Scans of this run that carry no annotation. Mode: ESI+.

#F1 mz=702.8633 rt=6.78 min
(362.9266, 4); (303.3475, 4); (226.9513, 100); (158.9641, 64); (90.9771, 78)

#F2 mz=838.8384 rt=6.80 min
(430.9146, 4); (362.9273, 20); (294.9357, 5); (226.9513, 100); (224.8483, 5); (158.9641, 51); (90.9771, 46)

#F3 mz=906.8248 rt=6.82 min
(523.7555, 3); (430.9117, 9); (362.9265, 25); (303.3407, 3); (294.9388, 7); (226.9512, 100); (158.9640, 47); (90.9771, 43)

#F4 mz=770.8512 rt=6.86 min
(721.8161, 3); (362.9251, 10); (303.3228, 7); (226.9514, 100); (158.9639, 54); (90.9771, 57)

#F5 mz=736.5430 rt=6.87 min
(723.8214, 4); (695.1979, 5); (551.3278, 5); (495.2639, 11); (439.2002, 5); (383.1403, 7); (221.0025, 20); (162.0911, 4); (159.1737, 4); (158.9640, 7); (74.0970, 100); (57.0705, 13); (55.0744, 4)

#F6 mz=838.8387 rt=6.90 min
(362.9248, 17); (294.9382, 4); (226.9514, 100); (158.9640, 51); (90.9771, 47)

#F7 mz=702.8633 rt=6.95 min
(362.9260, 3); (226.9513, 100); (158.9640, 56); (90.9771, 68)

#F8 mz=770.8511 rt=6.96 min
(362.9271, 8); (303.3362, 6); (226.9515, 100); (158.9640, 58); (90.9771, 58)

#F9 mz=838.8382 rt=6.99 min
(430.9127, 4); (362.9253, 17); (294.9377, 5); (226.9514, 100); (158.9639, 54); (90.9770, 46)

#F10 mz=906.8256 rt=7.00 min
(430.9130, 8); (362.9251, 20); (294.9397, 4); (226.9514, 100); (158.9641, 46); (90.9771, 36)

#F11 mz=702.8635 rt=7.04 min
(362.9254, 6); (226.9514, 100); (158.9641, 64); (90.9771, 73)

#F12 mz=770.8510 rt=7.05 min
(362.9268, 11); (294.9379, 3); (226.9512, 100); (224.8486, 3); (158.9640, 55); (90.9771, 60)

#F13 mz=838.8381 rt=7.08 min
(430.9166, 6); (362.9273, 15); (303.3195, 4); (294.9391, 7); (226.9514, 100); (158.9640, 56); (90.9771, 53)

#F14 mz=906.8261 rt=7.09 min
(430.9111, 6); (362.9264, 23); (303.3315, 4); (294.9386, 4); (226.9512, 100); (218.1760, 22); (158.9640, 52); (90.9771, 45)

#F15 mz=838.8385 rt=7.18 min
(430.9150, 5); (362.9265, 19); (294.9384, 5); (226.9515, 100); (158.9641, 53); (90.9771, 46)

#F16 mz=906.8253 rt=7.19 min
(430.9127, 7); (362.9267, 19); (294.9392, 5); (226.9512, 100); (224.8425, 4); (158.9641, 44); (90.9770, 36)

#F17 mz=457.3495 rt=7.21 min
(457.3509, 100); (390.1199, 6); (378.9895, 7); (303.3172, 11); (218.8147, 51); (184.8893, 11); (168.9969, 6); (89.9029, 7); (80.1051, 5)

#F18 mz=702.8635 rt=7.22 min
(362.9263, 5); (226.9514, 100); (158.9641, 61); (90.9771, 70)

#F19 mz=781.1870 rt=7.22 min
(781.1852, 100); (721.3048, 7); (382.8677, 7); (338.9315, 6); (315.1936, 7); (303.3361, 16); (196.0517, 6); (108.9649, 6); (104.1071, 24); (66.9109, 5)

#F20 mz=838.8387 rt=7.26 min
(430.9131, 5); (362.9263, 19); (294.9389, 5); (226.9514, 100); (158.9642, 50); (90.9771, 46)

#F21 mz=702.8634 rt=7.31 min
(362.9248, 5); (226.9514, 100); (217.9052, 12); (158.9640, 62); (90.9771, 64)

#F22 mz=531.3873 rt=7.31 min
(531.3871, 100); (476.8369, 6); (303.3204, 9); (218.2573, 5); (193.8485, 6); (158.9635, 9); (90.9766, 16); (68.9846, 4); (64.9110, 5)

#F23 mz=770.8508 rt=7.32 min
(362.9254, 9); (303.3354, 5); (226.9514, 100); (158.9640, 60); (90.9771, 63)

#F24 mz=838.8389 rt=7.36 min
(430.9114, 5); (362.9260, 15); (303.3199, 5); (294.9381, 6); (226.9514, 100); (158.9641, 48); (90.9771, 48)

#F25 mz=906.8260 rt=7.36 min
(430.9147, 8); (362.9260, 20); (303.3443, 5); (294.9389, 3); (226.9514, 100); (158.9641, 44); (90.9771, 40)

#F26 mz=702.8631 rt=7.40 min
(362.9258, 5); (226.9512, 100); (158.9640, 62); (90.9771, 75)

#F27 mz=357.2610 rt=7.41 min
(357.2605, 100); (350.8809, 5); (303.3289, 4); (94.9563, 4); (91.0578, 4)

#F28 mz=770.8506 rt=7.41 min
(362.9265, 9); (294.9383, 3); (226.9513, 100); (217.9321, 14); (158.9640, 52); (90.9771, 58)

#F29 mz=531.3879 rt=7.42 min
(531.3876, 100); (295.7328, 7); (224.8499, 19); (90.9770, 17); (67.0180, 6)

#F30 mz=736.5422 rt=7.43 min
(551.3265, 4); (495.2668, 13); (439.2015, 10); (383.1380, 6); (303.3347, 4); (226.9509, 5); (218.2761, 24); (90.9773, 6); (74.0969, 100); (57.0705, 15)

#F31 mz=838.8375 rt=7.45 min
(430.9108, 5); (362.9261, 18); (294.9374, 5); (226.9512, 100); (158.9640, 45); (90.9771, 42)

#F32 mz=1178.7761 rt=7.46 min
(721.2205, 3); (566.8882, 3); (498.8974, 6); (430.9138, 28); (362.9254, 30); (303.3484, 6); (303.3087, 4); (294.9386, 7); (226.9514, 100); (226.9268, 5); (158.9640, 40); (90.9772, 23)

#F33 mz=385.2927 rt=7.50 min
(385.2926, 100); (343.2934, 6); (341.0055, 6); (296.3405, 7); (224.8553, 8); (224.8331, 13); (161.1227, 5); (112.8492, 6); (60.9355, 5)

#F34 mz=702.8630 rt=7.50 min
(362.9251, 5); (226.9512, 100); (158.9639, 58); (90.9770, 68)

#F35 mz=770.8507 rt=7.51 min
(362.9273, 8); (294.9390, 4); (226.9514, 100); (158.9640, 59); (90.9771, 60)

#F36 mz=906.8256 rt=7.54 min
(430.9123, 6); (362.9259, 18); (294.9376, 6); (226.9513, 100); (158.9640, 46); (90.9771, 46)

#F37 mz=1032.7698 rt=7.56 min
(905.1403, 7); (654.7512, 7); (435.2561, 7); (430.9115, 9); (420.8825, 28); (415.0406, 6); (362.9263, 17); (352.8960, 19); (294.8531, 7); (293.9870, 6); (226.9512, 100); (224.8386, 12); (216.9232, 53); (158.9640, 48); (101.0129, 5); (90.9771, 35); (80.9482, 15); (74.9873, 6)

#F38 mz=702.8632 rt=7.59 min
(362.9256, 6); (226.9513, 100); (158.9640, 60); (90.9771, 73)

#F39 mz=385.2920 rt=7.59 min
(385.2924, 100); (303.3405, 7); (271.1699, 5); (250.9180, 6); (218.2634, 35); (176.0493, 5); (174.9023, 6); (112.0571, 5); (85.9460, 5); (74.0967, 5); (67.9885, 5)

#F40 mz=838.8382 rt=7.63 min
(430.9122, 4); (362.9254, 16); (294.9379, 4); (226.9513, 100); (158.9641, 49); (90.9771, 48)

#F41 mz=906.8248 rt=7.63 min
(430.9148, 8); (362.9265, 20); (294.9377, 5); (226.9513, 100); (158.9641, 45); (90.9771, 39)

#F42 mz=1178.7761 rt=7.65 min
(498.9020, 6); (430.9136, 26); (362.9263, 28); (294.9384, 5); (226.9514, 100); (220.2365, 14); (158.9641, 32); (90.9772, 23)

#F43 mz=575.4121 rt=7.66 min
(575.4126, 100); (303.3523, 13); (303.3124, 16); (284.3491, 6); (143.0569, 7); (129.8701, 6); (117.0365, 6); (69.9871, 7)

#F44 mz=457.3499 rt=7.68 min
(457.3508, 100); (303.3273, 9); (218.2578, 18); (184.8892, 8); (123.9156, 5); (113.0709, 6); (91.0309, 6); (52.0750, 5)

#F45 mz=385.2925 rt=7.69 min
(385.2927, 100); (341.9328, 5); (303.3208, 11); (217.9976, 68); (95.1243, 6); (68.0071, 6)

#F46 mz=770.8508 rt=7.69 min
(362.9264, 11); (294.9388, 4); (226.9514, 100); (158.9641, 57); (90.9771, 63)

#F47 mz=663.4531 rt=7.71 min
(607.3843, 8); (551.3275, 31); (495.2655, 100); (439.2029, 76); (439.1371, 5); (383.1405, 56); (327.0773, 41); (303.3351, 5); (251.0476, 3); (137.0648, 5); (136.0617, 39); (57.0706, 29)

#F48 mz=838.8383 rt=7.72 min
(430.9117, 4); (362.9255, 15); (303.3182, 4); (294.9379, 5); (226.9513, 100); (158.9642, 52); (90.9771, 51)

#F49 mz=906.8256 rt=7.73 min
(430.9135, 10); (362.9260, 24); (294.9402, 4); (226.9514, 100); (158.9640, 47); (90.9771, 46)

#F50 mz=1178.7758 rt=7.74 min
(845.9498, 3); (614.1953, 3); (566.8831, 3); (498.9009, 8); (430.9140, 27); (362.9277, 28); (294.9395, 6); (226.9514, 100); (158.9642, 33); (90.9771, 24)

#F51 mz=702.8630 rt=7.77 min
(362.9261, 6); (226.9514, 100); (158.9641, 64); (90.9771, 69)

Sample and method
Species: Bacillus subtilis
Instrument: Q Exactive HF
Preparation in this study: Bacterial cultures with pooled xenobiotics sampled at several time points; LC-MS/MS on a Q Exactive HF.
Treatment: control (no xenobiotics)
Method: Q Exactive HF
Time: time point 6
Study: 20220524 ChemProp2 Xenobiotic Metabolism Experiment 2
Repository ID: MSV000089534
